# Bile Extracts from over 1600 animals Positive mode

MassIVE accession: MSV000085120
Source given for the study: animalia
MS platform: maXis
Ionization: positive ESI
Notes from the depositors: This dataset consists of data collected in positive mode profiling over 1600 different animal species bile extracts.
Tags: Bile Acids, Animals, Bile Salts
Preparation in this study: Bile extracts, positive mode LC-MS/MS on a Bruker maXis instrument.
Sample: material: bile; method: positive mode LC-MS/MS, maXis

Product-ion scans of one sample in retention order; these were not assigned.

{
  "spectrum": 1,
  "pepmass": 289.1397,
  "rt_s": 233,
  "peak_mz": [103.0289, 103.0507, 105.0741, 121.1005, 159.0849, 159.1199, 163.0949, 171.1283, 173.1258, 181.9718, 188.1207, 189.1310, 202.1126, 209.1253, 230.1193, 231.1247, 234.1781, 287.1118, 289.1421],
  "int": [45, 57, 56, 57, 44, 44, 43, 49, 55, 56, 55, 44, 43, 72, 79, 56, 49, 85, 1000]
}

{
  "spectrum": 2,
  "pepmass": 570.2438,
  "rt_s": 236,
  "peak_mz": [113.0723, 161.1029, 184.0728, 199.1355, 199.9923, 209.1176, 259.9620, 260.2072, 289.1336, 291.0977, 381.2864, 382.1624, 410.2803, 536.2090, 540.2241, 547.2367, 550.1955, 551.1969, 552.2523, 568.0330, 568.1445, 568.2253],
  "int": [32, 32, 77, 43, 39, 36, 32, 31, 42, 62, 35, 32, 32, 35, 46, 32, 48, 45, 49, 34, 83, 1000]
}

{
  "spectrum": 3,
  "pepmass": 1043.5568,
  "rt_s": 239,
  "peak_mz": [126.0256, 307.2450, 335.2401, 353.2491, 460.2497, 461.2540, 462.2579, 478.2621, 479.2643, 480.2616, 481.2658, 494.2543, 495.2566, 496.2704, 497.2755, 498.2792, 512.2646, 514.2827, 515.2865, 516.2729, 532.2917, 533.2936],
  "int": [18, 20, 37, 19, 112, 30, 13, 1000, 271, 52, 13, 38, 11, 507, 122, 37, 17, 267, 71, 23, 99, 29]
}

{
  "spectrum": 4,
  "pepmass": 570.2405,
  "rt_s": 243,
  "peak_mz": [148.0012, 184.0738, 225.1731, 267.1573, 291.1638, 353.2489, 409.2592, 478.2547, 500.2437, 501.2258, 518.2632, 534.1950, 534.2335, 535.1727, 536.2646, 542.2310, 542.2575, 552.2303, 553.2321, 554.2381, 568.2291, 570.2424],
  "int": [16, 13, 15, 13, 12, 12, 17, 13, 28, 13, 20, 18, 21, 16, 18, 13, 17, 146, 46, 19, 33, 1000]
}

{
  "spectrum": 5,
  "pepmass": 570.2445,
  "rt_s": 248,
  "peak_mz": [126.0292, 184.0816, 199.9921, 237.1149, 237.1576, 250.1146, 251.1648, 275.1621, 285.0955, 347.2512, 393.2654, 489.3046, 500.2684, 500.3058, 502.2909, 503.2905, 506.2326, 536.2689, 552.2248, 554.3039, 568.2283, 570.2420],
  "int": [101, 75, 65, 52, 58, 73, 67, 125, 66, 54, 58, 79, 55, 61, 85, 53, 54, 61, 119, 65, 120, 1000]
}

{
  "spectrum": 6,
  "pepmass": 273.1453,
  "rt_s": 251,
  "peak_mz": [107.0902, 115.0530, 167.0536, 191.1421, 213.1025, 214.0593, 225.1665, 227.0965, 255.1070, 273.1479],
  "int": [43, 36, 35, 42, 38, 35, 52, 85, 48, 1000]
}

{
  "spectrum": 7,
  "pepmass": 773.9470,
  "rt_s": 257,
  "peak_mz": [126.0228, 208.0648, 209.0666, 210.0642, 319.2412, 337.2521, 338.2553, 339.2590, 355.2629, 462.2660, 463.2700, 464.2678, 465.2694, 480.2777, 481.2808, 482.2843, 498.2881, 499.2909, 500.2917, 516.2980, 517.3013, 518.2998],
  "int": [15, 144, 19, 13, 21, 243, 70, 11, 11, 1000, 313, 96, 22, 259, 82, 26, 234, 73, 23, 281, 99, 24]
}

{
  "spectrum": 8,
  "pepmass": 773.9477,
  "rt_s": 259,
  "peak_mz": [126.0226, 208.0636, 209.0648, 213.1662, 319.2385, 337.2528, 338.2550, 462.1336, 462.2654, 463.2704, 464.2645, 465.2714, 480.2759, 481.2790, 482.2772, 498.2883, 499.2914, 500.2950, 516.2996, 517.3018, 518.3040],
  "int": [19, 215, 17, 13, 13, 221, 59, 16, 1000, 273, 79, 16, 175, 54, 23, 241, 62, 24, 389, 121, 39]
}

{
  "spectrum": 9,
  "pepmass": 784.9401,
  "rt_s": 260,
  "peak_mz": [148.0048, 208.0669, 337.2550, 338.2517, 413.2661, 431.2828, 462.2660, 463.2686, 464.2553, 480.2776, 481.2827, 498.2903, 499.2866, 502.2660, 516.2964, 517.3023, 518.3026, 520.2679, 521.2686, 538.2792, 539.2897, 540.2816],
  "int": [51, 234, 211, 73, 86, 92, 1000, 297, 72, 154, 68, 246, 99, 85, 358, 86, 52, 229, 62, 966, 286, 106]
}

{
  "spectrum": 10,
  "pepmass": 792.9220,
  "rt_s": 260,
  "peak_mz": [148.0066, 208.0641, 337.2540, 338.2577, 462.2673, 463.2708, 464.2305, 464.2733, 480.2788, 498.2882, 499.2521, 499.2949, 500.2155, 501.2085, 516.2998, 517.2972, 518.2253, 520.2728, 536.2202, 538.2819, 539.2878, 560.2615],
  "int": [37, 246, 225, 111, 1000, 330, 43, 85, 145, 204, 36, 64, 200, 67, 199, 99, 116, 45, 52, 331, 66, 125]
}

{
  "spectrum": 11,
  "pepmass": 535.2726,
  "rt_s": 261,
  "peak_mz": [126.0189, 148.0042, 208.0649, 213.1629, 319.2426, 337.2497, 338.2551, 377.2419, 395.2475, 413.2629, 431.2781, 462.2680, 463.2689, 480.2742, 484.2481, 500.2125, 501.2106, 502.2620, 503.2614, 518.2252, 519.2319, 520.2665],
  "int": [120, 557, 594, 97, 103, 432, 150, 80, 137, 473, 202, 1000, 281, 87, 494, 354, 131, 380, 70, 322, 143, 236]
}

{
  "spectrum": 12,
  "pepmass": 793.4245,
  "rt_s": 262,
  "peak_mz": [208.0645, 337.2494, 413.2672, 462.2663, 463.2656, 464.2734, 480.2736, 498.2863, 499.2842, 500.1784, 500.2178, 516.2762, 516.3076, 517.3013, 518.2115, 520.2390, 520.2732, 536.2328, 538.2798, 539.2830, 560.2615, 572.2651],
  "int": [259, 345, 98, 1000, 241, 85, 248, 110, 50, 53, 196, 105, 153, 62, 74, 63, 115, 56, 404, 77, 142, 94]
}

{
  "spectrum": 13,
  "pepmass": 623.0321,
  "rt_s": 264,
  "peak_mz": [125.9917, 287.9501, 289.9423, 290.9273, 309.9500, 331.9529, 351.9602, 373.9657, 393.9718, 395.9617, 413.9742, 415.9728, 455.9854, 457.9839, 475.9911, 477.9894, 478.9900, 540.0055, 541.0099, 558.0171, 559.0170, 623.0334],
  "int": [42, 49, 56, 49, 41, 137, 91, 52, 232, 44, 153, 166, 174, 52, 249, 401, 41, 937, 105, 339, 54, 1000]
}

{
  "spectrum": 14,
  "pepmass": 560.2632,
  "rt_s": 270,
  "peak_mz": [167.1068, 169.9840, 171.0710, 187.1116, 199.1355, 200.1513, 201.1725, 242.1978, 267.2135, 305.1428, 307.1893, 328.2749, 379.2827, 482.2404, 524.2420, 525.2170, 541.1872, 544.2584, 554.2392, 558.1621, 558.2424, 560.2630],
  "int": [26, 29, 27, 27, 30, 27, 37, 31, 42, 27, 32, 29, 32, 36, 84, 30, 27, 27, 32, 32, 135, 1000]
}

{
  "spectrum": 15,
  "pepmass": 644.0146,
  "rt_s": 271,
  "peak_mz": [144.1091, 193.0555, 258.1033, 323.1080, 401.2023, 519.2233, 536.2128, 554.2495, 555.1102, 555.2003, 555.2452, 556.2200, 556.2555, 570.2222, 572.2545, 573.2247, 574.2668, 595.2684, 602.0191, 633.1884, 637.9828, 644.0111],
  "int": [59, 58, 56, 64, 62, 71, 68, 1000, 69, 67, 159, 58, 58, 57, 587, 90, 58, 98, 97, 71, 57, 77]
}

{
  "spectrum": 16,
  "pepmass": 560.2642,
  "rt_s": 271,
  "peak_mz": [115.0587, 122.0630, 126.0536, 162.0631, 242.0163, 253.1915, 270.0254, 292.1620, 307.1628, 320.1026, 327.2674, 394.3649, 397.3138, 500.2093, 504.3059, 507.3025, 522.2122, 524.1891, 525.2341, 542.2545, 556.2708, 558.2682],
  "int": [548, 564, 651, 786, 810, 1000, 786, 826, 889, 588, 675, 635, 651, 572, 1000, 889, 611, 643, 730, 778, 603, 603]
}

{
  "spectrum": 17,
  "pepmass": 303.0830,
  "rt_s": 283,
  "peak_mz": [105.0647, 109.1029, 121.0299, 135.1212, 148.9576, 149.0238, 150.0299, 151.0323, 167.0367, 195.0855, 202.1040, 241.1919, 271.0679, 274.2354, 303.0845],
  "int": [40, 38, 65, 22, 25, 1000, 103, 57, 29, 23, 21, 25, 22, 21, 157]
}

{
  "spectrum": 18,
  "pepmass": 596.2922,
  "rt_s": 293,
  "peak_mz": [148.0083, 504.3198, 518.2260, 520.2651, 526.2933, 542.2449, 554.2161, 560.2549, 561.2894, 562.2629, 562.3303, 563.3112, 576.2512, 577.2519, 578.2859, 579.1780, 579.2842, 580.2731, 580.3044, 594.1936, 594.2766, 596.2922],
  "int": [20, 6, 7, 6, 10, 16, 6, 19, 8, 8, 8, 6, 13, 6, 125, 11, 31, 11, 14, 9, 73, 1000]
}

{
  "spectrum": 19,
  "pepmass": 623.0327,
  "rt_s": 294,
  "peak_mz": [269.9370, 287.9454, 289.9402, 290.9273, 311.9453, 329.9574, 331.9523, 351.9615, 373.9650, 393.9691, 395.9683, 413.9773, 415.9724, 455.9859, 457.9850, 475.9920, 477.9889, 540.0054, 541.0049, 558.0161, 559.0193, 623.0316],
  "int": [54, 58, 74, 58, 47, 47, 121, 106, 47, 268, 48, 131, 154, 201, 65, 236, 421, 1000, 110, 350, 45, 956]
}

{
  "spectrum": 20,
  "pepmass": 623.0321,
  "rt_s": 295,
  "peak_mz": [269.9403, 287.9476, 289.9435, 290.9265, 291.9417, 329.9576, 331.9534, 333.9512, 351.9605, 373.9616, 393.9700, 395.9671, 413.9738, 415.9699, 455.9850, 457.9842, 475.9946, 477.9904, 540.0049, 541.0062, 558.0165, 623.0331],
  "int": [45, 61, 93, 48, 52, 50, 128, 46, 123, 52, 262, 62, 179, 174, 241, 73, 245, 419, 1000, 144, 350, 909]
}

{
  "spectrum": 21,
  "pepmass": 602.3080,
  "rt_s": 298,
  "peak_mz": [133.1144, 137.0255, 145.1033, 159.1207, 201.1027, 275.1554, 276.1617, 287.1242, 303.0796, 304.1470, 533.3071, 564.3048, 566.2578, 596.2915, 597.2884, 599.2900, 600.1387, 600.2856, 602.3091],
  "int": [34, 31, 42, 31, 35, 128, 50, 32, 33, 32, 35, 38, 40, 49, 61, 52, 31, 142, 1000]
}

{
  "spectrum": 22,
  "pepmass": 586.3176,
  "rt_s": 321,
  "peak_mz": [121.0344, 187.1251, 210.9904, 228.1039, 275.1641, 301.1619, 362.0995, 405.3202, 423.3188, 503.0198, 550.2928, 558.0027, 568.3038, 583.3442, 584.2128, 584.3021, 586.3152],
  "int": [50, 45, 45, 47, 45, 57, 60, 47, 56, 50, 49, 64, 53, 48, 44, 86, 1000]
}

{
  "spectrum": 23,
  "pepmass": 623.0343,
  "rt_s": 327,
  "peak_mz": [125.9916, 269.9405, 287.9494, 289.9390, 291.9377, 329.9595, 331.9562, 351.9597, 393.9709, 395.9726, 413.9784, 415.9697, 455.9875, 457.9909, 475.9920, 477.9915, 478.9909, 540.0058, 541.0099, 558.0189, 559.0189, 623.0317],
  "int": [58, 49, 50, 55, 57, 60, 166, 112, 250, 48, 177, 163, 241, 50, 208, 432, 60, 1000, 116, 312, 51, 953]
}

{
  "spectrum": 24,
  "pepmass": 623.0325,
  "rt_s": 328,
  "peak_mz": [247.9325, 287.9442, 289.9424, 290.9291, 291.9388, 331.9542, 333.9439, 351.9623, 353.9572, 373.9653, 393.9675, 395.9639, 413.9779, 415.9703, 455.9892, 457.9854, 475.9934, 477.9895, 540.0084, 541.0115, 558.0162, 623.0323],
  "int": [47, 46, 77, 43, 46, 123, 58, 93, 49, 52, 216, 67, 180, 113, 190, 62, 204, 381, 1000, 122, 318, 810]
}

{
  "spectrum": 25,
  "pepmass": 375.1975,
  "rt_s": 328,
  "peak_mz": [127.0199, 133.1030, 155.0143, 179.0529, 194.0757, 195.0808, 211.0783, 212.0883, 287.0955, 302.1328, 319.1329, 320.1128, 343.1742, 344.1028, 344.1742, 345.1418, 345.1846, 358.1948, 359.1207, 359.2022, 360.2044, 375.1953],
  "int": [23, 24, 60, 33, 41, 43, 250, 38, 33, 102, 114, 23, 499, 27, 118, 29, 28, 990, 24, 197, 37, 1000]
}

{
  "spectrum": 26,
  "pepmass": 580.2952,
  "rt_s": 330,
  "peak_mz": [147.9892, 151.1262, 167.0125, 273.1202, 285.1437, 317.1004, 319.0962, 373.0406, 379.2167, 503.3728, 530.2974, 544.1937, 544.2703, 545.1783, 545.2864, 546.2944, 562.2909, 563.2836, 564.2831, 578.2095, 578.2850, 580.2969],
  "int": [10, 11, 11, 10, 12, 64, 10, 12, 11, 15, 19, 17, 146, 11, 28, 22, 142, 54, 16, 10, 103, 1000]
}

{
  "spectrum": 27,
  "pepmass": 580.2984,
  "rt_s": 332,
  "peak_mz": [104.1031, 148.0067, 161.1047, 184.0723, 226.1177, 232.0468, 317.0972, 327.1000, 528.3185, 544.2778, 545.2742, 562.2304, 562.2918, 563.1766, 563.2975, 578.2368, 578.2825, 580.2986],
  "int": [30, 51, 30, 36, 25, 27, 114, 24, 27, 103, 32, 34, 170, 27, 51, 25, 76, 1000]
}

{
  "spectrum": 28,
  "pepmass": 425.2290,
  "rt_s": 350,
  "peak_mz": [129.0983, 144.1019, 181.1267, 183.0737, 278.1521, 295.1984, 326.1136, 425.2278],
  "int": [18, 25, 18, 18, 18, 18, 18, 1000]
}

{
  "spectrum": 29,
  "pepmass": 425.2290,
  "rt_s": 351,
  "peak_mz": [103.1242, 145.0590, 155.0875, 184.0737, 190.9370, 194.9185, 205.1204, 317.2161, 326.1782, 340.1858, 425.2284],
  "int": [32, 31, 29, 89, 36, 33, 44, 31, 35, 39, 1000]
}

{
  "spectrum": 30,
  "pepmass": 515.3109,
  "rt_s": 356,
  "peak_mz": [104.1073, 105.1123, 146.9794, 164.9906, 184.0757, 208.0679, 216.9798, 237.1239, 313.2747, 335.2250, 337.2498, 385.0242, 415.2188, 437.1902, 459.1546, 459.2456, 460.2514, 462.2753, 463.2779, 475.2176, 478.3248, 513.2313],
  "int": [492, 60, 99, 41, 52, 53, 50, 33, 265, 36, 48, 34, 86, 36, 37, 1000, 123, 47, 35, 37, 47, 42]
}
